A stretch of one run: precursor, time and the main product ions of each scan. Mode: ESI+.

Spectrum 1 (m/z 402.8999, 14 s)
M/Z;Intensity
80.9485;12
96.9223;32
112.8961;36
114.8933;100
116.8913;14
122.9248;17
165.9878;7
191.0405;7
199.9907;10
207.0144;16
214.0065;9
229.9803;8
276.0010;12
283.0190;8

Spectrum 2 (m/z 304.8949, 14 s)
M/Z;Intensity
84.0814;5
96.9223;9
112.8961;100
114.8934;40
122.9248;7
124.9229;5
169.9860;12
175.1191;21
180.0034;9
191.0404;8
229.9802;11
231.9389;4
245.9543;13
286.9901;5

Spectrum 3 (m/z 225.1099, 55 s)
M/Z;Intensity
90.9772;6
95.0861;4
103.0290;4
120.0814;4
121.0845;12
127.0391;6
135.8213;4
149.0964;6
153.0547;6
156.9747;4
183.0994;5
184.9696;6
202.9806;4
225.1098;100

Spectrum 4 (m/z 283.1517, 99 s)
M/Z;Intensity
94.8663;4
159.0670;5
164.9206;13
164.9297;4
177.9808;4
213.8897;5
265.1410;9
283.1516;100

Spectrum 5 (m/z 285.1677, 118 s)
M/Z;Intensity
74.0973;13
80.9487;6
86.0973;6
114.8777;6
116.0710;8
130.8717;6
175.9785;6
197.0586;6
204.8888;6
267.1566;13
281.1118;5
285.1674;100

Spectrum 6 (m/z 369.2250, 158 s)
M/Z;Intensity
70.0638;1
86.0971;2
87.9571;1
100.9515;2
109.0651;1
159.1456;2
199.8713;2
213.1681;1
277.3331;2
351.2140;6
352.2176;3
369.2250;100

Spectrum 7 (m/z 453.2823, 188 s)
M/Z;Intensity
83.0117;4
86.0969;6
91.8874;6
95.0861;6
113.9434;5
120.8680;5
135.9160;5
227.0123;5
428.7841;5
435.2702;9
440.0583;5
453.2817;100

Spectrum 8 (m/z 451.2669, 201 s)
M/Z;Intensity
56.9877;5
65.9033;8
85.0654;8
123.0803;10
124.0671;6
216.0713;8
231.1227;7
232.9864;7
319.9329;7
348.8183;8
427.1802;8
433.2556;10
451.2667;100

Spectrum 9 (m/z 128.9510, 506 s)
M/Z;Intensity
77.9994;19
84.0450;4
86.0070;6
87.0047;100
88.9532;4
96.0099;7
111.9688;5
112.9671;5
113.9640;81

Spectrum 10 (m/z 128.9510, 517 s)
M/Z;Intensity
77.9994;18
84.0450;3
86.0070;6
87.0046;100
96.0098;6
111.9688;6
113.9640;82

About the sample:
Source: Homo sapiens
Acquired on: Q Exactive
Study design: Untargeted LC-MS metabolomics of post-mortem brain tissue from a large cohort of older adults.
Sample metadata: material: brain tissue
Project: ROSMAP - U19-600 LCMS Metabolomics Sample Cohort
